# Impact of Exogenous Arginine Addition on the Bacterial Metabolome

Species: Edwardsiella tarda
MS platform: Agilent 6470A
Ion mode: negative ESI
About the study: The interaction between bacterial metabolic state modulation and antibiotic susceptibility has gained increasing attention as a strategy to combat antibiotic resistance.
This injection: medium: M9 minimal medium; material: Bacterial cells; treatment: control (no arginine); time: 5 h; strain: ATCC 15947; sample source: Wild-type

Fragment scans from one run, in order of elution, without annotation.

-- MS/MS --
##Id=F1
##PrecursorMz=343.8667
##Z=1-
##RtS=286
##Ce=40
m/z | интенсивность
64.0487 | 56.1
136.1601 | 58.0
150.0408 | 66.4
181.8957 | 80.8
229.8740 | 100.0
329.1522 | 55.0

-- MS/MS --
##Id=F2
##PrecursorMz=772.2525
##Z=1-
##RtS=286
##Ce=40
m/z | интенсивность
58.4466 | 45.1
75.7279 | 50.5
125.7307 | 48.6
174.4913 | 50.8
224.8374 | 100.0
430.6472 | 52.2
740.1674 | 57.2
747.3491 | 52.4

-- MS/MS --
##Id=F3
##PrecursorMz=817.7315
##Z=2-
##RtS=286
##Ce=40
m/z | интенсивность
140.0107 | 50.8
182.0212 | 20.4
242.0438 | 14.1
383.1175 | 11.8
657.6931 | 36.9
658.1922 | 14.5
668.1828 | 19.3
767.7224 | 100.0
768.2248 | 36.8
817.7283 | 89.9

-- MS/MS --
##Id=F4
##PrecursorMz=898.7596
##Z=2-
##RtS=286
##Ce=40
m/z | интенсивность
140.0105 | 45.7
182.0214 | 18.5
221.0650 | 11.8
221.6214 | 18.3
242.0428 | 15.7
738.7217 | 34.5
848.7513 | 70.3
849.2506 | 47.0
849.7521 | 18.5
898.7589 | 100.0

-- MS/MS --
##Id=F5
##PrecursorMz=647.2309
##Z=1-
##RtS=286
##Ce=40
m/z | интенсивность
102.0546 | 15.0
128.0339 | 100.0
146.0442 | 18.8
259.9787 | 9.1
260.1069 | 12.6
371.1347 | 9.7
434.8848 | 10.9
444.2388 | 9.6
647.2311 | 39.5

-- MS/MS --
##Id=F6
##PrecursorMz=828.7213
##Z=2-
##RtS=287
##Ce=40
m/z | интенсивность
140.0102 | 31.7
182.0213 | 17.2
218.3155 | 58.6
218.3417 | 17.5
243.0477 | 9.7
718.6895 | 100.0
719.1972 | 34.1
768.6992 | 48.1
769.1990 | 18.7
828.7194 | 44.1

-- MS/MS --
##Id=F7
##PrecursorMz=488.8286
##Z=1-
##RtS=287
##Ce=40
m/z | интенсивность
78.9577 | 73.0
134.0456 | 31.6
219.9832 | 100.0
220.0102 | 57.9
352.8565 | 23.5
353.9908 | 26.5
442.0766 | 26.4

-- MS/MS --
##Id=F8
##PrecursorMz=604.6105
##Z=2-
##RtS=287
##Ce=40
m/z | интенсивность
96.9682 | 30.0
111.0186 | 45.8
128.0341 | 27.2
134.0460 | 98.6
138.0661 | 22.6
146.0442 | 19.7
211.0000 | 28.3
218.7607 | 87.5
218.7867 | 26.0
604.6110 | 100.0

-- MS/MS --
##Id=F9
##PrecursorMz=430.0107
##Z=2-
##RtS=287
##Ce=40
m/z | интенсивность
78.9577 | 100.0
104.1495 | 29.7
128.3129 | 24.0
170.5627 | 26.4
224.8341 | 58.3
224.8573 | 29.3
251.1652 | 24.5
334.3156 | 25.4
342.4141 | 22.1
456.8253 | 28.0

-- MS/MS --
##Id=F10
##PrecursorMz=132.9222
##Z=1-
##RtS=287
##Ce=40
m/z | интенсивность
75.0075 | 3.5
100.9323 | 4.5
107.0350 | 4.3
115.9194 | 100.0
115.9432 | 2.1
116.9197 | 8.2
132.9221 | 10.7

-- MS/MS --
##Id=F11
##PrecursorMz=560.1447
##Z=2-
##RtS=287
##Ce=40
m/z | интенсивность
78.9578 | 66.7
96.9683 | 9.0
111.0187 | 9.0
158.9243 | 30.0
272.9568 | 9.5
384.9842 | 7.0
402.9944 | 14.4
551.1381 | 7.0
560.1446 | 100.0
717.2949 | 8.0

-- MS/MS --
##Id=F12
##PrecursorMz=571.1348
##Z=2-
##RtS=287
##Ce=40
m/z | интенсивность
96.9685 | 8.1
111.0187 | 9.5
134.0460 | 24.9
150.0411 | 9.8
158.9241 | 19.3
218.6084 | 34.1
402.9963 | 10.4
554.2081 | 8.4
571.1337 | 100.0
739.2842 | 10.2

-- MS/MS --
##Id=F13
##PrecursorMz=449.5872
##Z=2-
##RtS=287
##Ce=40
m/z | интенсивность
78.9577 | 39.0
110.0349 | 34.6
111.0187 | 26.3
134.0462 | 100.0
211.0001 | 15.9
253.2169 | 27.5
303.4398 | 25.5
449.5872 | 26.8
494.3582 | 16.6
811.2386 | 15.4

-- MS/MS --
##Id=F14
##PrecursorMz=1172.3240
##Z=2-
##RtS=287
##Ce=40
m/z | интенсивность
182.0212 | 13.8
242.0419 | 13.8
303.4422 | 5.6
962.2819 | 4.5
1122.3182 | 8.8
1122.8169 | 8.6
1154.3209 | 11.1
1163.3177 | 48.5
1163.8063 | 28.0
1172.3251 | 100.0

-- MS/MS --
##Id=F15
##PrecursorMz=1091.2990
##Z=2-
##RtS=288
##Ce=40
m/z | интенсивность
182.0214 | 13.9
220.3186 | 13.2
242.0431 | 14.6
1041.2888 | 14.2
1041.7919 | 12.1
1073.2804 | 7.1
1082.2881 | 46.8
1082.7856 | 28.0
1083.2805 | 5.5
1091.2954 | 100.0

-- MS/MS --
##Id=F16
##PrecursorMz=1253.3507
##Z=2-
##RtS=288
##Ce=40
m/z | интенсивность
182.0208 | 16.6
221.3028 | 8.8
242.0430 | 16.0
1203.8436 | 7.1
1235.3414 | 14.0
1235.8403 | 8.3
1244.3430 | 57.4
1244.8341 | 34.0
1245.3523 | 10.2
1253.3500 | 100.0

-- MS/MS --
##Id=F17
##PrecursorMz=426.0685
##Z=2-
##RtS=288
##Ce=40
m/z | интенсивность
78.9578 | 50.6
110.0348 | 28.7
111.0184 | 100.0
132.4724 | 18.4
223.0742 | 47.0
235.9910 | 16.1

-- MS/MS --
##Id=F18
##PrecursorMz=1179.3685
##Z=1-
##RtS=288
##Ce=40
m/z | интенсивность
97.0281 | 33.6
101.0231 | 41.6
161.0446 | 64.6
220.7506 | 100.0
365.1069 | 42.8
576.7691 | 33.1
1133.3636 | 93.2
1134.3702 | 41.6

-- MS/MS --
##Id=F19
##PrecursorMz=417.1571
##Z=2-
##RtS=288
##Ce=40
m/z | интенсивность
72.1336 | 49.7
128.0344 | 93.8
218.8789 | 53.0
224.8484 | 100.0
328.6870 | 54.8
411.3035 | 52.8
511.7365 | 55.4
834.5462 | 58.2

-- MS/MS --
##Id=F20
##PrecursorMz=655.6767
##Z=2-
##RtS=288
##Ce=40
m/z | интенсивность
99.0074 | 74.7
140.0104 | 66.8
182.0219 | 29.0
242.0428 | 33.6
303.4647 | 25.4
495.6400 | 62.8
496.1386 | 22.2
605.6692 | 100.0
655.6799 | 58.0
668.1847 | 37.6

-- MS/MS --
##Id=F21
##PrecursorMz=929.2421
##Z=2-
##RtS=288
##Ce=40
m/z | интенсивность
140.0105 | 50.5
182.0217 | 13.0
217.8348 | 7.0
242.0429 | 11.3
879.2367 | 19.3
879.7348 | 6.3
920.2403 | 26.7
920.7425 | 10.8
929.2429 | 100.0
1316.4041 | 5.5

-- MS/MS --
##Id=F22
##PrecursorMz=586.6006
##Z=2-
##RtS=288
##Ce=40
m/z | интенсивность
111.0185 | 96.3
133.0146 | 41.6
150.0414 | 51.0
158.9249 | 53.3
230.8550 | 65.8
402.9950 | 33.1
456.9164 | 62.1
529.0728 | 69.5
564.6078 | 100.0
586.5963 | 91.9

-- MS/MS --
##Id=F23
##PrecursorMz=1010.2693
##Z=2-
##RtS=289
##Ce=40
m/z | интенсивность
140.0105 | 47.5
182.0216 | 13.4
242.0432 | 13.0
960.2612 | 19.3
960.7586 | 10.7
992.2612 | 7.0
1001.2647 | 30.2
1001.7670 | 18.3
1010.2693 | 100.0
1478.4543 | 5.3

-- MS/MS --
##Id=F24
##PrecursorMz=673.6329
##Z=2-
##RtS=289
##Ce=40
m/z | интенсивность
96.9680 | 17.1
111.0187 | 37.2
134.0460 | 100.0
211.0005 | 21.2
217.9666 | 13.2
217.9926 | 55.6
616.0994 | 38.8
616.5955 | 37.8
634.0731 | 7.6
673.6316 | 72.2

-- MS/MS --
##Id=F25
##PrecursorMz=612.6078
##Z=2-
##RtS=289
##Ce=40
m/z | интенсивность
96.9683 | 29.6
111.0184 | 50.1
134.0460 | 100.0
211.0001 | 25.7
217.7060 | 16.9
224.8420 | 21.5
243.3364 | 13.9
258.2360 | 15.0
612.6078 | 56.4
778.0245 | 14.0

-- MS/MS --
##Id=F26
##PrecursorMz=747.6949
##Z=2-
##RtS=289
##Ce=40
m/z | интенсивность
113.0229 | 19.8
140.0102 | 25.0
182.0220 | 14.3
242.0439 | 11.4
303.4507 | 9.7
637.6646 | 100.0
638.1676 | 26.6
687.6710 | 36.2
688.1799 | 12.5
747.6949 | 26.6

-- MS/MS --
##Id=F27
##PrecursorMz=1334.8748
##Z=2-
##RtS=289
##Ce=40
m/z | интенсивность
217.7648 | 13.0
217.7913 | 29.9
242.0430 | 12.1
1124.3284 | 21.7
1284.3558 | 9.8
1316.3572 | 19.6
1325.3650 | 56.8
1325.8695 | 55.6
1326.3761 | 15.5
1334.8740 | 100.0

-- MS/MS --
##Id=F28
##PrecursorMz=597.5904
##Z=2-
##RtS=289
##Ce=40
m/z | интенсивность
96.9686 | 12.6
110.0348 | 16.5
111.0187 | 12.6
128.1683 | 8.5
134.0457 | 10.1
158.9244 | 21.9
195.3304 | 8.9
217.8405 | 100.0
226.8139 | 8.3
942.5054 | 8.5

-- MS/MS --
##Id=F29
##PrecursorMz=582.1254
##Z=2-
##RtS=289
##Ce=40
m/z | интенсивность
96.9684 | 15.4
158.9239 | 12.9
177.4778 | 13.3
179.5753 | 11.8
253.3550 | 12.4
274.5825 | 12.6
303.4277 | 17.2
303.4615 | 23.1
582.1255 | 100.0
694.9434 | 22.4

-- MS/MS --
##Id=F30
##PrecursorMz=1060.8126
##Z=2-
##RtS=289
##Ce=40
m/z | интенсивность
182.0217 | 19.3
221.8897 | 23.7
242.0427 | 14.7
383.1198 | 13.9
900.7737 | 16.6
1010.8005 | 58.5
1011.2924 | 39.6
1051.2714 | 16.1
1051.7844 | 20.3
1060.8038 | 100.0

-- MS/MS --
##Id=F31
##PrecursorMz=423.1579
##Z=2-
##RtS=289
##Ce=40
m/z | интенсивность
63.7758 | 11.5
96.0188 | 16.0
128.0340 | 34.0
218.6941 | 100.0
227.2021 | 16.4
246.0890 | 11.3
323.6512 | 11.3
374.6435 | 16.4
609.9265 | 16.2
726.1052 | 13.3

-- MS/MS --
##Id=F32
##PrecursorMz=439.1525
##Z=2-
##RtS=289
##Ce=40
m/z | интенсивность
78.9577 | 29.7
96.9683 | 10.5
111.0187 | 100.0
128.0336 | 5.0
134.0458 | 35.0
211.0007 | 7.1
218.6966 | 4.2
224.8487 | 6.5
349.6308 | 4.5
643.0573 | 4.7

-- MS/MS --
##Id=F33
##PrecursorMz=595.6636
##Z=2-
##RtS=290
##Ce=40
m/z | интенсивность
88.0391 | 4.2
96.9683 | 7.8
111.0188 | 7.6
134.0460 | 8.8
158.9243 | 24.8
272.9569 | 8.7
384.9845 | 4.9
402.9944 | 12.4
595.6631 | 100.0
788.3348 | 6.3

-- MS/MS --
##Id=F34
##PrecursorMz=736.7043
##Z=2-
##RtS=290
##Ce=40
m/z | интенсивность
140.0107 | 71.3
182.0214 | 30.9
242.0429 | 31.9
555.6594 | 26.6
576.6655 | 94.2
577.1676 | 24.6
668.1816 | 27.8
686.6948 | 100.0
687.1982 | 39.6
736.7039 | 96.9

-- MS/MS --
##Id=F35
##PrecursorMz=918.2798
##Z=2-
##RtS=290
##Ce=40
m/z | интенсивность
221.0658 | 23.7
383.1191 | 28.5
545.1714 | 18.3
727.2230 | 41.9
727.7227 | 16.3
758.2413 | 16.6
778.2392 | 14.4
808.2501 | 83.6
808.7497 | 30.2
918.2813 | 100.0

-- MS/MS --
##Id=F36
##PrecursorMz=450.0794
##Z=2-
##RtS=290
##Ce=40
m/z | интенсивность
78.9578 | 28.4
96.9680 | 10.7
111.0187 | 65.8
134.0460 | 100.0
211.0010 | 10.9
218.5174 | 23.0
253.2169 | 9.3
346.0552 | 5.5
450.0802 | 17.6
572.1219 | 4.2

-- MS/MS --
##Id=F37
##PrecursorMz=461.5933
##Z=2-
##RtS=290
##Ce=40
m/z | интенсивность
78.9578 | 18.6
96.9685 | 5.3
107.0352 | 4.5
134.0460 | 100.0
135.0496 | 3.3
211.0007 | 5.5
218.5356 | 14.0
346.0567 | 3.4
461.5926 | 17.2
595.1423 | 2.8

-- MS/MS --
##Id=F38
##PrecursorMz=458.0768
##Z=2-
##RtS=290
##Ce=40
m/z | интенсивность
69.6365 | 9.2
78.9578 | 46.3
96.9681 | 10.7
111.0187 | 100.0
134.0460 | 74.7
211.0007 | 21.2
303.4332 | 12.4
433.9147 | 11.1
458.0768 | 28.6
559.2053 | 9.4

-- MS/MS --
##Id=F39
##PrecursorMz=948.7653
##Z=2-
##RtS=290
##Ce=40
m/z | интенсивность
140.0105 | 46.7
182.0215 | 19.6
242.0430 | 14.6
383.1186 | 13.5
738.7171 | 12.5
848.7494 | 48.2
849.2510 | 21.6
898.7567 | 95.5
899.2575 | 51.2
948.7659 | 100.0

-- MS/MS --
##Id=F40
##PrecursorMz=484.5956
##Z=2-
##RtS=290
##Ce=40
m/z | интенсивность
78.9579 | 40.2
96.9683 | 14.8
134.0459 | 100.0
150.0413 | 27.1
164.0566 | 35.7
211.0010 | 21.0
222.9674 | 12.2
336.0431 | 9.7
484.5962 | 60.6
856.0783 | 9.4

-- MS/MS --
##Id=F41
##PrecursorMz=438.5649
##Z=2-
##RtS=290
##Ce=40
m/z | интенсивность
78.9579 | 29.1
96.9684 | 13.1
110.0345 | 4.2
111.0186 | 100.0
134.0460 | 42.5
192.9900 | 4.8
211.0003 | 6.7
217.6716 | 41.3
438.5705 | 7.6
766.1127 | 5.1

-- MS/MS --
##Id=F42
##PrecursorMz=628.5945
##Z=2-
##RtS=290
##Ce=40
m/z | интенсивность
96.9685 | 39.0
111.0187 | 31.2
134.0461 | 100.0
154.0612 | 28.4
158.9243 | 14.4
186.0335 | 59.2
211.0002 | 39.5
217.7497 | 87.3
535.0755 | 26.7
628.5942 | 98.8

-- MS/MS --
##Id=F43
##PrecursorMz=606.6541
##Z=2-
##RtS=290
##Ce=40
m/z | интенсивность
96.9681 | 9.8
158.9246 | 22.7
272.9565 | 5.5
353.1429 | 6.4
384.9839 | 8.1
402.9957 | 19.5
606.6542 | 100.0
625.2473 | 7.9
694.6368 | 6.6
810.3154 | 11.9

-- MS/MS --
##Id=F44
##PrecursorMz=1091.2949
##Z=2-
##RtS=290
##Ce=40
m/z | интенсивность
182.0216 | 11.8
242.0433 | 11.2
881.2478 | 8.5
1031.2974 | 11.5
1031.8140 | 6.7
1041.2867 | 18.0
1041.7969 | 10.9
1082.2871 | 28.8
1082.7950 | 19.8
1091.2964 | 100.0

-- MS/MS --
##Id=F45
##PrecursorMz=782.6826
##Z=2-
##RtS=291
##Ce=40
m/z | интенсивность
622.6442 | 36.3
651.6451 | 36.6
672.6509 | 75.4
673.1533 | 27.6
722.6589 | 41.0
723.6706 | 26.7
732.6698 | 59.2
733.1755 | 22.4
782.6852 | 100.0
922.1924 | 28.1

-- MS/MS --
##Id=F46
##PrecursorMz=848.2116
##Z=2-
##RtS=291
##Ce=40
m/z | интенсивность
140.0105 | 52.3
182.0220 | 11.2
707.1985 | 18.5
738.2144 | 19.2
788.2223 | 36.9
788.7192 | 14.3
798.2069 | 37.0
798.7081 | 11.1
839.2118 | 14.7
848.2153 | 100.0

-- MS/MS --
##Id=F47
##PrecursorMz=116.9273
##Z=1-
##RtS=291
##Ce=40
m/z | интенсивность
73.0282 | 0.9
99.9245 | 16.6
100.9245 | 1.4
116.9276 | 100.0

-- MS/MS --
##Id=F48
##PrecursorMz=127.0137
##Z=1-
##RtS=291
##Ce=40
m/z | интенсивность
83.0489 | 4.6
86.0237 | 7.5
99.0075 | 3.9
100.0391 | 5.4
109.0292 | 3.5
127.0135 | 100.0

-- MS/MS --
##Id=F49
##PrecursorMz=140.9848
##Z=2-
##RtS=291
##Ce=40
m/z | интенсивность
56.0641 | 13.5
68.5463 | 13.4
75.4014 | 13.9
85.0277 | 15.6
96.9584 | 36.4
140.9854 | 100.0

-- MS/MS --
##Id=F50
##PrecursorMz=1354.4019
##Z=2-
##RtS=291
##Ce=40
m/z | интенсивность
221.0659 | 16.1
383.1203 | 18.2
1253.8805 | 15.4
1254.3767 | 16.4
1303.8854 | 48.8
1304.3888 | 43.2
1304.8840 | 17.8
1344.8823 | 27.8
1345.3873 | 22.0
1354.4005 | 100.0

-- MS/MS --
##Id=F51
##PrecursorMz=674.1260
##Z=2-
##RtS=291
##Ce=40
m/z | интенсивность
99.0075 | 64.8
101.0234 | 29.8
113.0229 | 30.9
134.0459 | 56.6
221.0658 | 35.3
383.1192 | 43.6
484.1435 | 48.7
545.1691 | 27.6
565.1685 | 100.0
674.1296 | 40.5

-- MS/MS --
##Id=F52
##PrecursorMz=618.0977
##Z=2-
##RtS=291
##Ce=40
m/z | интенсивность
96.9683 | 34.0
111.0187 | 100.0
134.0463 | 40.7
156.5134 | 19.9
158.9244 | 28.3
303.4481 | 31.7
330.4510 | 18.9
424.9764 | 20.8
535.5654 | 76.1
536.0684 | 27.0

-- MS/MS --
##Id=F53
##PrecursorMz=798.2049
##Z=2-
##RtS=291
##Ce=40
m/z | интенсивность
113.0230 | 49.3
140.0110 | 63.5
634.1569 | 31.1
637.6615 | 100.0
638.1613 | 50.9
665.1650 | 56.3
687.6714 | 55.3
715.1766 | 74.2
747.6928 | 63.0
798.2123 | 31.3

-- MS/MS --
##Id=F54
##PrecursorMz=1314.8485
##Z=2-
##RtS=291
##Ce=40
m/z | интенсивность
182.0212 | 50.9
242.0427 | 29.9
1255.3385 | 22.4
1255.8243 | 17.4
1264.3381 | 50.5
1264.8364 | 42.7
1265.3429 | 14.1
1305.3441 | 42.1
1305.8499 | 37.1
1314.8468 | 100.0

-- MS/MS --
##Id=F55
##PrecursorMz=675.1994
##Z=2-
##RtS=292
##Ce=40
m/z | интенсивность
99.0075 | 68.1
101.0231 | 27.4
113.0231 | 28.0
221.0660 | 21.6
383.1191 | 34.8
484.1426 | 48.1
545.1718 | 27.4
565.1692 | 100.0
565.6708 | 29.3
675.2003 | 41.8

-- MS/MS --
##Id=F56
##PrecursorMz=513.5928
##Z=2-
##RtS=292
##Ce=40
m/z | интенсивность
78.9578 | 29.2
96.9683 | 12.4
111.0187 | 42.2
134.0461 | 100.0
211.0007 | 20.6
217.0470 | 14.9
217.0835 | 34.4
261.0739 | 36.8
513.5929 | 22.0
766.1120 | 9.1

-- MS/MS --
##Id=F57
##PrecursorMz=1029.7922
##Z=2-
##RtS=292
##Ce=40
m/z | интенсивность
182.0213 | 13.6
221.0659 | 12.5
383.1189 | 15.2
929.7753 | 44.6
930.2747 | 21.9
979.7839 | 90.8
980.2820 | 57.3
980.7784 | 12.9
1020.7860 | 16.1
1029.7910 | 100.0

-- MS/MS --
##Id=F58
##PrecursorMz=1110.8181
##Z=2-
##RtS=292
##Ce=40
m/z | интенсивность
221.0659 | 13.2
383.1187 | 16.4
1010.8008 | 32.8
1011.3029 | 17.4
1060.8098 | 83.5
1061.3112 | 49.8
1061.8109 | 12.7
1101.8129 | 22.1
1102.3107 | 14.2
1110.8195 | 100.0

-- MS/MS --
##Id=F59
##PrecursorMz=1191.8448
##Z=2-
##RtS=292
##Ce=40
m/z | интенсивность
221.0659 | 14.1
383.1188 | 14.2
1091.8287 | 30.2
1092.3262 | 19.8
1141.8401 | 72.4
1142.3315 | 54.5
1142.8094 | 13.6
1182.8442 | 25.7
1183.3322 | 18.7
1191.8484 | 100.0

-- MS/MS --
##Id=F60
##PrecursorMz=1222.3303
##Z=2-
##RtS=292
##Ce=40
m/z | интенсивность
182.0214 | 15.1
242.0428 | 22.6
1172.3235 | 15.1
1172.8164 | 10.0
1204.3220 | 22.4
1204.8151 | 13.7
1213.3275 | 64.1
1213.8169 | 44.2
1214.2997 | 10.5
1222.3304 | 100.0
